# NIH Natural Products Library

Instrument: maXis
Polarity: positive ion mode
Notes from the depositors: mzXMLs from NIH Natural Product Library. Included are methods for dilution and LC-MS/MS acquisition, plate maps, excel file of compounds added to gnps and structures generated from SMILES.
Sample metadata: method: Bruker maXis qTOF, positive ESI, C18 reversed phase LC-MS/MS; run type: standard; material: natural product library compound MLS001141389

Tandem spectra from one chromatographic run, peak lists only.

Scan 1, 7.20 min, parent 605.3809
97.9095 (13), 202.1124 (10), 205.2568 (7), 234.1123 (11), 246.0552 (10), 252.9746 (10), 276.2371 (9), 277.0514 (6), 291.1975 (11), 308.1820 (12), 340.1800 (12), 369.2009 (8), 369.2315 (8), 389.0994 (7), 399.1988 (8), 403.0773 (9), 403.1932 (9), 409.2690 (12), 415.2959 (7), 433.2549 (10), 447.1473 (7), 517.1104 (9), 536.6994 (9), 537.3937 (100), 538.1297 (8), 538.4043 (70), 539.4030 (15), 540.3786 (14), 541.3895 (8), 543.4012 (7), 544.3837 (12), 545.3562 (11), 572.0754 (7), 603.4107 (11), 603.4537 (16), 605.3826 (10)

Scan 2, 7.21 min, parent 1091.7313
168.9265 (5), 186.9395 (5), 201.8041 (6), 223.9573 (6), 226.9506 (5), 240.1283 (5), 240.9599 (26), 241.9633 (6), 242.9584 (10), 244.9668 (7), 276.7103 (6), 280.0243 (8), 307.8536 (5), 308.1610 (7), 308.9022 (4), 371.1730 (5), 400.9225 (6), 409.1459 (36), 410.1538 (7), 411.1454 (20), 412.1439 (10), 438.2946 (6), 440.1633 (6), 475.7634 (6), 485.4978 (5), 521.2234 (5), 574.5200 (6), 576.3426 (7), 576.8839 (5), 577.3328 (100), 578.3394 (38), 579.2186 (5), 579.3327 (59), 580.3344 (27), 582.3030 (5), 582.3463 (7)

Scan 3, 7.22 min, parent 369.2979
172.9994 (18), 196.1223 (15), 206.1104 (23), 213.9499 (16), 296.1466 (23), 312.3115 (23), 324.3313 (18), 353.2842 (15), 369.2984 (100)

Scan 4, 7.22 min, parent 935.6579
98.9938 (16), 127.1479 (11), 153.0550 (14), 171.0682 (35), 172.0739 (11), 172.1148 (12), 208.9748 (13), 212.0473 (14), 216.9325 (13), 320.8995 (11), 321.1430 (16), 341.2677 (13), 342.6626 (15), 344.0419 (11), 348.0923 (12), 362.2360 (12), 385.1837 (12), 399.4297 (11), 409.2789 (13), 418.2886 (12), 419.3030 (12), 419.3661 (11), 420.2551 (13), 421.2563 (100), 421.3187 (13), 422.2698 (23), 423.1605 (14), 423.2596 (16), 426.1715 (11), 460.9302 (11), 463.1762 (12), 535.6490 (12), 536.3310 (14), 537.4025 (31), 538.3981 (19), 539.4094 (14)

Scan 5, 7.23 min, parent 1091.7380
168.9242 (5), 206.8623 (4), 211.1816 (4), 222.9449 (5), 224.9404 (5), 240.9614 (29), 241.9740 (5), 242.9541 (15), 244.9613 (4), 249.8946 (4), 339.9160 (4), 345.2205 (5), 355.4347 (4), 379.0600 (4), 402.9178 (4), 409.1465 (28), 410.1531 (11), 411.1506 (14), 412.1488 (5), 413.1487 (4), 457.2202 (4), 495.8274 (4), 496.7807 (4), 575.4797 (4), 576.2678 (4), 576.7744 (4), 577.3358 (100), 577.4677 (4), 578.3339 (42), 578.8746 (4), 579.3353 (42), 580.3368 (25), 581.3339 (4), 581.3817 (4), 824.5013 (4), 869.8967 (4)

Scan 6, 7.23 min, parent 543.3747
114.0134 (56), 145.0157 (38), 146.9418 (51), 155.0113 (47), 162.9127 (40), 164.9334 (45), 165.0945 (38), 167.9349 (43), 169.0173 (41), 170.9818 (43), 177.9585 (39), 180.9527 (58), 220.9810 (51), 221.0072 (50), 222.9508 (36), 222.9865 (40), 223.0994 (40), 226.1180 (50), 231.0082 (37), 232.9962 (40), 235.0910 (50), 236.9501 (37), 247.0116 (52), 250.9718 (37), 251.0160 (42), 255.9783 (37), 284.2669 (58), 289.0721 (76), 329.1050 (42), 349.1254 (38), 409.1379 (43), 425.1759 (44), 508.2018 (41), 511.3383 (54), 540.3956 (100), 541.4029 (42)

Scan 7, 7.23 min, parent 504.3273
117.0748 (51), 121.0971 (87), 135.1171 (58), 178.1258 (39), 208.1326 (63), 219.8561 (83), 228.1307 (63), 229.1087 (61), 234.1429 (20), 236.1279 (82), 271.2125 (54), 282.9697 (21), 288.9909 (63), 331.1736 (46), 332.1886 (27), 339.0396 (32), 361.3157 (68), 385.2690 (45), 388.2443 (58), 390.1948 (100), 391.2029 (59), 392.2034 (44), 400.4168 (20), 408.7958 (42), 419.1949 (41), 421.3452 (52), 427.3474 (66), 434.1796 (41), 445.3062 (37), 447.2571 (45), 463.1848 (31), 474.4536 (32), 481.2581 (54), 501.3741 (77), 502.3367 (51), 502.3813 (49)

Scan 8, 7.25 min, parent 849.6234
143.0173 (9), 158.9612 (3), 161.0235 (3), 164.1521 (4), 183.1277 (4), 197.9045 (3), 200.8638 (3), 202.9254 (3), 219.2220 (3), 225.1165 (3), 251.1357 (3), 252.8671 (3), 255.9337 (3), 295.0208 (3), 305.2786 (3), 329.2334 (4), 330.1168 (3), 335.2173 (3), 336.2108 (3), 337.0963 (6), 353.2243 (3), 362.2966 (3), 371.1732 (3), 393.3709 (3), 411.7628 (3), 456.7649 (3), 512.0361 (3), 535.5829 (3), 536.5614 (3), 537.1701 (6), 537.3950 (100), 538.1992 (4), 538.4005 (43), 539.3943 (12), 540.3918 (8), 545.3765 (3)

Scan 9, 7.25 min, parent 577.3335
134.9436 (17), 139.1280 (23), 164.0756 (28), 168.9371 (41), 170.9401 (20), 186.8144 (9), 186.9478 (27), 188.9505 (12), 198.0166 (5), 216.1212 (21), 222.9508 (21), 240.9587 (100), 241.9686 (21), 242.9573 (62), 266.1396 (32), 284.1434 (21), 331.1591 (13), 371.1464 (15), 408.2125 (17), 409.1452 (37), 409.2587 (18), 411.1544 (31), 423.2756 (20), 544.3113 (11), 568.1362 (14), 574.4154 (20), 574.9355 (13), 575.1598 (18), 575.4165 (28), 575.4605 (15), 577.3266 (15)

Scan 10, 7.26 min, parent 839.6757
98.9858 (17), 121.0949 (7), 155.0633 (16), 226.9568 (16), 236.1022 (13), 247.2149 (18), 257.9531 (16), 312.0375 (10), 325.2764 (48), 326.2769 (12), 328.3329 (9), 330.1241 (20), 339.2741 (12), 346.0789 (12), 357.3659 (5), 370.1234 (11), 390.8801 (7), 529.8195 (18), 537.3969 (100), 537.7976 (11), 538.3951 (14), 539.3967 (20), 540.2744 (5), 541.3945 (7), 627.2914 (8), 633.4727 (11), 775.4650 (12), 816.4515 (15), 837.0699 (30), 837.5052 (17), 837.5660 (64)

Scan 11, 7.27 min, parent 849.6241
115.0187 (4), 143.0121 (4), 144.0203 (3), 161.0230 (4), 182.8934 (3), 195.9383 (4), 264.0946 (5), 269.8571 (3), 270.9764 (4), 279.3055 (3), 287.2510 (3), 329.2160 (4), 332.0542 (3), 333.2558 (3), 335.2225 (8), 336.1541 (3), 337.1091 (5), 338.2556 (3), 338.3464 (3), 344.1857 (4), 375.1871 (3), 401.2056 (3), 417.8511 (4), 475.3035 (3), 490.3823 (3), 496.4478 (4), 531.8737 (3), 537.2978 (3), 537.3925 (100), 538.1437 (4), 538.3990 (37), 539.2477 (4), 539.3928 (10), 567.2209 (3), 846.4240 (3), 846.5399 (4)

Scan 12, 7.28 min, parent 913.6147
104.0164 (4), 125.1405 (5), 143.0237 (5), 156.1344 (4), 210.0493 (4), 235.2680 (4), 243.0761 (12), 253.1963 (5), 263.1704 (4), 264.9233 (4), 270.9698 (5), 281.9427 (6), 286.3174 (4), 319.3005 (7), 332.8235 (5), 351.0692 (5), 357.2304 (4), 387.1782 (4), 390.8171 (7), 391.8644 (4), 394.9791 (4), 397.3123 (4), 398.4676 (5), 399.2142 (100), 400.2079 (25), 401.1418 (5), 401.2100 (20), 402.2069 (6), 427.2320 (4), 427.2855 (4), 460.3576 (4), 537.4021 (14), 539.3942 (8), 856.6224 (6), 889.4109 (5), 911.6132 (6)

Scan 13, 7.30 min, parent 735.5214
123.9410 (14), 162.0423 (14), 177.1044 (13), 187.0618 (14), 195.1088 (10), 206.0844 (18), 207.1000 (11), 217.0524 (11), 220.9491 (10), 222.1073 (13), 227.1334 (14), 267.0849 (13), 279.0990 (13), 324.3201 (11), 345.0906 (14), 371.1728 (15), 387.1426 (13), 452.2032 (14), 490.4171 (14), 498.8538 (11), 519.3528 (18), 537.3751 (12), 537.4020 (12), 538.4064 (20), 540.3802 (13), 551.5457 (12), 579.8223 (13), 586.3777 (13), 618.3502 (11), 649.4583 (12), 651.8217 (12), 674.4672 (13), 700.6135 (17), 732.3088 (15), 733.4854 (12), 735.5238 (100)

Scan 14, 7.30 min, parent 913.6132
157.1445 (12), 207.1343 (19), 219.2071 (15), 226.9565 (19), 243.0790 (12), 281.8823 (14), 300.1292 (17), 301.1472 (16), 308.1609 (14), 313.9703 (20), 315.1634 (13), 317.2479 (16), 348.0139 (15), 358.3034 (12), 372.1833 (16), 397.2048 (15), 397.2961 (15), 397.7961 (16), 399.2152 (100), 399.2726 (14), 400.2104 (44), 400.2531 (16), 401.2010 (25), 401.2372 (22), 402.1260 (11), 402.2060 (14), 402.2624 (12), 402.8414 (12), 403.1930 (17), 460.2761 (15), 537.3815 (11), 538.3649 (18), 538.4001 (29), 739.1865 (13), 841.3181 (12), 911.6213 (15)

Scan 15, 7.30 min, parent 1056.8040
537.3953 (100), 538.3986 (90), 539.3967 (43), 540.3974 (16), 541.3979 (2)

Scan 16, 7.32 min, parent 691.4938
107.0834 (12), 133.0658 (17), 211.1120 (16), 259.0312 (15), 259.1594 (16), 264.0104 (14), 264.2691 (16), 265.9672 (15), 268.7072 (12), 284.2397 (14), 287.1395 (18), 295.1607 (16), 358.1599 (8), 395.2636 (14), 473.3049 (12), 516.3953 (13), 519.3756 (19), 537.3977 (40), 539.3953 (16), 539.8068 (17), 547.4263 (13), 574.7059 (19), 575.6032 (21), 578.3043 (11), 581.0692 (18), 606.3998 (16), 607.4479 (11), 611.4114 (11), 629.4078 (16), 634.3290 (10), 677.1650 (14), 684.8778 (15), 689.3645 (12), 689.4230 (13), 689.5161 (14), 691.4879 (100)

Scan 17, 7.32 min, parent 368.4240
140.9602 (12), 148.1069 (15), 225.0387 (20), 234.1701 (10), 267.0134 (23), 279.1223 (12), 285.7752 (14), 306.1169 (14), 309.1330 (19), 327.2011 (11), 352.1960 (8), 354.1485 (18), 368.4289 (100)

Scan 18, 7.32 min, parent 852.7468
111.0470 (32), 125.1382 (28), 137.1419 (27), 143.0142 (100), 156.1407 (24), 161.0249 (25), 169.0922 (25), 196.1722 (27), 225.1700 (23), 226.9595 (26), 233.1631 (25), 239.0131 (32), 259.9450 (21), 279.2820 (27), 309.1715 (27), 322.3255 (23), 328.2568 (22), 330.2257 (22), 335.1985 (30), 337.1010 (45), 337.1722 (34), 337.2312 (28), 338.3396 (28), 339.1638 (23), 339.2444 (25), 339.2957 (25), 537.1188 (21), 537.3862 (44), 538.4075 (60), 538.4527 (24), 544.8867 (30), 579.3146 (21), 619.8558 (24), 656.7344 (21), 766.3134 (24), 850.4873 (22)

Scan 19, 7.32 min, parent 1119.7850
135.0776 (6), 146.0576 (5), 158.9661 (5), 226.9505 (4), 235.1457 (4), 246.1768 (5), 252.2803 (5), 289.0820 (5), 294.3304 (5), 371.1598 (6), 387.2132 (4), 401.2173 (4), 454.8693 (6), 456.8282 (5), 459.7383 (5), 468.9418 (5), 469.9120 (6), 487.8554 (7), 493.2819 (4), 536.0631 (5), 536.9528 (6), 537.1650 (4), 537.3922 (100), 538.4019 (20), 539.2196 (5), 539.3951 (21), 540.3835 (8), 540.4312 (4), 542.3901 (6), 559.3275 (4), 603.4026 (12), 604.4105 (5), 605.4174 (6), 607.3159 (4), 608.3314 (6), 966.6608 (6)

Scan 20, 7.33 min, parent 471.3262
116.0512 (50), 145.0992 (40), 173.1170 (23), 196.9452 (31), 216.9264 (21), 350.2937 (10), 374.2891 (33), 454.1819 (30), 463.5656 (22), 465.3156 (39), 471.3278 (100)

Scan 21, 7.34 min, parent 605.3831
161.1014 (10), 177.1338 (11), 178.1205 (9), 182.9447 (13), 204.0952 (15), 224.1322 (11), 228.1397 (11), 238.1372 (16), 270.1254 (14), 335.2573 (11), 356.8395 (16), 363.2899 (14), 363.6883 (19), 379.1453 (13), 392.4716 (10), 398.6585 (16), 400.1382 (14), 407.1999 (17), 430.3397 (13), 443.9717 (11), 470.1327 (11), 484.2667 (12), 514.8639 (14), 529.0091 (10), 535.7366 (11), 536.1697 (11), 537.3950 (100), 537.4702 (13), 538.1671 (14), 538.3975 (33), 538.4857 (10), 539.4070 (20), 543.3517 (18), 544.3681 (14), 575.8809 (12), 603.4365 (21)

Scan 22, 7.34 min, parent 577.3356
125.0938 (36), 140.9391 (42), 143.0142 (32), 168.9317 (28), 168.9354 (25), 172.0922 (10), 176.9537 (30), 186.9481 (29), 212.8189 (37), 217.8745 (27), 240.9576 (100), 242.9582 (62), 242.9991 (10), 243.9619 (33), 325.1742 (41), 409.1453 (60), 409.1783 (27), 411.1536 (59), 411.7791 (13), 564.1112 (7), 575.4034 (39)

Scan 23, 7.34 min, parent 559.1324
178.9556 (100), 213.1588 (78), 226.0432 (85), 227.0498 (89), 227.0738 (28), 227.1758 (100), 227.2028 (67), 270.0600 (11), 283.0401 (70), 285.0426 (72), 306.2218 (89), 335.1880 (20), 347.1017 (70), 353.9167 (24), 475.3254 (87), 486.3318 (48), 497.2200 (67), 499.3659 (48), 501.2579 (72), 540.1820 (37), 556.4371 (57)

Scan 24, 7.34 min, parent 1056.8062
537.3969 (87), 538.4004 (100), 539.3979 (43), 540.3986 (12)

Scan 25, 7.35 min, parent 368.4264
101.0599 (8), 142.1634 (14), 152.9073 (12), 168.8234 (11), 173.0125 (11), 205.0802 (8), 276.1083 (11), 312.3330 (10), 313.0615 (13), 321.6951 (17), 324.3134 (11), 325.3106 (8), 327.1871 (10), 334.7764 (17), 344.6513 (13), 350.1712 (12), 368.4276 (100)

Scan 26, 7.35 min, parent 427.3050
118.8930 (38), 124.0387 (29), 201.0811 (35), 203.0729 (29), 227.0918 (42), 288.9977 (19), 289.0417 (10), 295.1953 (30), 311.3032 (26), 319.3718 (5), 367.1810 (28), 425.3912 (38), 427.3032 (100)

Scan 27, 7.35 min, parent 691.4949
129.9891 (48), 162.9127 (20), 162.9355 (30), 173.0727 (31), 174.0823 (33), 179.0435 (33), 193.0987 (20), 222.9984 (25), 232.1312 (23), 256.0611 (37), 305.2369 (35), 330.9419 (27), 334.1613 (36), 385.1759 (32), 416.1809 (20), 420.2388 (45), 421.3411 (36), 424.7552 (23), 447.5476 (22), 456.2377 (20), 516.3191 (22), 537.3882 (37), 538.3749 (21), 538.4084 (23), 605.3152 (28), 606.4175 (18), 621.4145 (25), 629.4018 (72), 630.4209 (25), 653.3224 (25), 654.3351 (26), 666.4515 (44), 674.5115 (20), 689.4343 (23), 689.4960 (33), 691.4949 (100)

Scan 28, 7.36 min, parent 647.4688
130.1570 (13), 132.1102 (14), 132.9924 (15), 148.1191 (19), 168.9319 (8), 217.1230 (20), 225.7769 (8), 269.1872 (9), 349.1810 (10), 349.2442 (8), 425.1570 (13), 476.1065 (7), 490.3250 (8), 494.5959 (12), 514.3127 (14), 516.4454 (13), 531.9241 (6), 537.4035 (10), 538.3824 (8), 538.4669 (16), 541.4128 (9), 545.3238 (10), 561.4033 (18), 562.4103 (10), 562.8777 (12), 563.5673 (7), 567.4483 (15), 571.3236 (6), 576.3009 (11), 577.3525 (9), 578.3763 (15), 605.3736 (9), 628.5629 (10), 639.8754 (5), 643.8487 (11), 647.4732 (100)

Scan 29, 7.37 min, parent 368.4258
153.8661 (10), 179.1845 (21), 184.8933 (19), 203.0529 (17), 222.9150 (15), 268.2672 (18), 322.3270 (15), 324.3132 (18), 337.4032 (18), 356.2943 (12), 368.4246 (100)

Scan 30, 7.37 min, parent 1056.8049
537.3967 (95), 538.3997 (100), 539.3985 (47), 540.3982 (12), 541.4008 (2)

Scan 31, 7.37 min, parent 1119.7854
143.0165 (10), 193.0433 (8), 226.9297 (7), 258.2376 (8), 261.0276 (11), 286.1557 (8), 291.8965 (9), 348.2296 (7), 369.2048 (7), 391.2775 (8), 409.2950 (8), 410.1004 (6), 436.0850 (6), 443.1205 (7), 446.2052 (7), 501.1016 (7), 527.1336 (7), 532.1031 (7), 536.1555 (7), 537.1976 (8), 537.3956 (100), 538.3942 (37), 538.4899 (7), 538.5361 (6), 539.4011 (24), 542.6824 (7), 543.3920 (8), 548.1532 (7), 582.7883 (7), 600.3647 (7), 607.3634 (8), 609.3190 (8), 617.0942 (7), 646.9229 (8), 1047.5858 (8), 1115.7864 (6)

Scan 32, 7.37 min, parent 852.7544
94.9584 (29), 97.0998 (34), 99.1026 (29), 101.9221 (25), 115.0242 (26), 137.1256 (24), 143.0164 (100), 144.0155 (28), 145.0132 (24), 149.1333 (22), 161.0255 (31), 162.0424 (26), 173.1328 (21), 184.8919 (22), 220.9788 (25), 226.9507 (21), 227.2326 (30), 227.9562 (22), 230.9980 (27), 296.7804 (24), 305.1915 (22), 306.3052 (22), 325.7952 (30), 329.2257 (37), 335.1878 (29), 337.1583 (25), 338.1714 (24), 338.3436 (21), 396.4558 (25), 515.4147 (21), 517.6673 (22), 537.4056 (37), 538.4345 (32), 564.2148 (21), 786.5666 (23), 792.9988 (22)

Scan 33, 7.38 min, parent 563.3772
135.0800 (25), 182.9822 (19), 185.1289 (9), 193.1345 (22), 259.1499 (11), 272.1866 (18), 278.1358 (19), 279.2755 (17), 281.2980 (20), 282.2803 (24), 317.1844 (14), 333.1830 (22), 379.3117 (17), 389.1662 (13), 391.2814 (17), 411.0118 (9), 454.2585 (12), 560.4019 (26), 561.1273 (20), 561.3394 (22), 561.4030 (41), 561.5894 (7), 561.7450 (20), 563.3729 (100)

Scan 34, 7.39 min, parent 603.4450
119.0905 (10), 130.0639 (9), 135.0824 (8), 150.1232 (10), 163.0981 (12), 200.1365 (8), 201.1338 (11), 216.0890 (8), 218.1565 (10), 228.1378 (12), 229.1207 (8), 230.1491 (10), 230.8441 (12), 246.1474 (18), 251.0915 (8), 274.1411 (21), 275.1451 (9), 281.7021 (10), 292.1416 (9), 348.2140 (9), 349.2405 (10), 370.2027 (16), 373.2581 (9), 454.4325 (8), 471.0866 (8), 477.7538 (10), 482.3260 (17), 486.2818 (9), 518.3674 (9), 525.3165 (9), 537.3940 (59), 538.3942 (32), 542.3387 (12), 543.3477 (17), 601.6968 (9), 603.4393 (100)

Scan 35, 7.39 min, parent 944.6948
121.1014 (6), 140.0662 (6), 143.0141 (6), 158.9664 (6), 184.8934 (7), 205.2255 (6), 226.9545 (10), 227.9472 (7), 248.1138 (5), 303.9932 (6), 318.1631 (16), 318.2096 (6), 319.1583 (7), 320.1678 (7), 331.1590 (5), 347.3017 (6), 362.9245 (10), 371.1616 (8), 377.9253 (6), 380.8133 (5), 396.1349 (5), 402.2108 (8), 402.2428 (6), 414.1003 (8), 414.4082 (6), 429.4109 (5), 430.2953 (100), 431.2972 (41), 435.2640 (6), 507.2329 (7), 517.3459 (5), 537.3961 (88), 538.4019 (28), 538.5131 (5), 539.4010 (14), 790.2774 (6)

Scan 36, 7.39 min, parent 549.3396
115.0550 (34), 151.1477 (36), 189.0955 (35), 189.1256 (42), 190.1314 (49), 202.1181 (46), 207.1374 (37), 215.1392 (39), 217.1259 (51), 226.0820 (34), 235.1428 (38), 258.1465 (41), 260.1698 (44), 261.1241 (44), 265.0723 (34), 272.2031 (54), 276.1502 (42), 289.1532 (38), 298.2085 (55), 299.3335 (36), 322.1577 (57), 336.0957 (34), 364.2425 (42), 374.1700 (45), 377.1922 (63), 378.2426 (51), 379.2148 (37), 413.3393 (43), 419.2355 (44), 434.2997 (56), 438.2614 (50), 488.3174 (35), 489.3265 (100), 518.3378 (38), 528.2903 (48), 546.3468 (37)

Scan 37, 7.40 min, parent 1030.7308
107.9792 (4), 113.8944 (4), 154.9097 (3), 174.0927 (3), 202.1223 (3), 203.1239 (4), 230.1172 (6), 236.9193 (4), 239.7954 (4), 248.1263 (11), 248.1527 (4), 262.1318 (3), 266.1446 (9), 267.1435 (4), 300.1639 (3), 317.9505 (4), 367.8523 (4), 395.0107 (4), 400.2335 (4), 404.1570 (4), 404.2094 (8), 406.2083 (4), 456.2715 (4), 456.3145 (5), 457.3112 (6), 459.2608 (4), 503.2469 (4), 515.3243 (5), 516.3289 (100), 517.3363 (35), 517.4590 (4), 518.3344 (7), 518.4341 (4), 521.4257 (4), 537.3837 (10), 537.4191 (4)

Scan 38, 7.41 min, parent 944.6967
158.9737 (5), 161.0255 (3), 208.2129 (4), 215.7611 (5), 226.9534 (4), 234.2189 (4), 256.1437 (4), 259.8456 (5), 263.2026 (4), 301.1477 (4), 318.1597 (10), 318.8525 (3), 319.0053 (4), 319.1743 (4), 349.3000 (4), 353.1269 (4), 367.3028 (4), 374.2508 (5), 380.4482 (5), 397.7249 (4), 407.2960 (4), 427.2452 (7), 428.2692 (4), 430.2930 (100), 431.2960 (28), 432.2995 (5), 432.3607 (4), 433.3627 (3), 479.7221 (4), 516.3232 (4), 536.0634 (3), 537.1494 (4), 537.3933 (62), 538.3972 (26), 539.3920 (6), 540.4175 (4)

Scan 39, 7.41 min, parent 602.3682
97.0959 (20), 101.9482 (17), 133.9535 (19), 149.1333 (22), 150.1266 (19), 152.1108 (18), 158.0741 (20), 180.9820 (19), 192.1483 (17), 200.1451 (19), 215.0924 (20), 216.1006 (18), 228.1422 (55), 229.1488 (21), 237.0602 (21), 246.1489 (60), 247.1585 (17), 292.1541 (56), 293.1469 (17), 310.1523 (20), 334.1683 (19), 370.2036 (19), 370.2304 (18), 373.4427 (18), 379.2845 (17), 430.2155 (33), 435.6653 (18), 514.8364 (21), 537.3967 (100), 538.4009 (26), 541.3757 (17), 542.3480 (19), 543.3598 (21), 561.3347 (17), 561.3771 (23), 602.3698 (50)

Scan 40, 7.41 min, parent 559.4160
129.9323 (10), 153.0869 (10), 166.9279 (12), 174.0244 (6), 211.1265 (9), 270.9796 (6), 301.2047 (6), 319.2436 (8), 323.1815 (7), 329.8455 (2), 358.7517 (9), 385.1639 (4), 394.4847 (2), 419.1335 (6), 435.4243 (4), 460.2635 (7), 473.3398 (3), 514.3624 (4), 517.7941 (4), 519.4484 (5), 526.3251 (10), 556.9908 (4), 557.4042 (7), 557.4747 (2), 559.4156 (100)
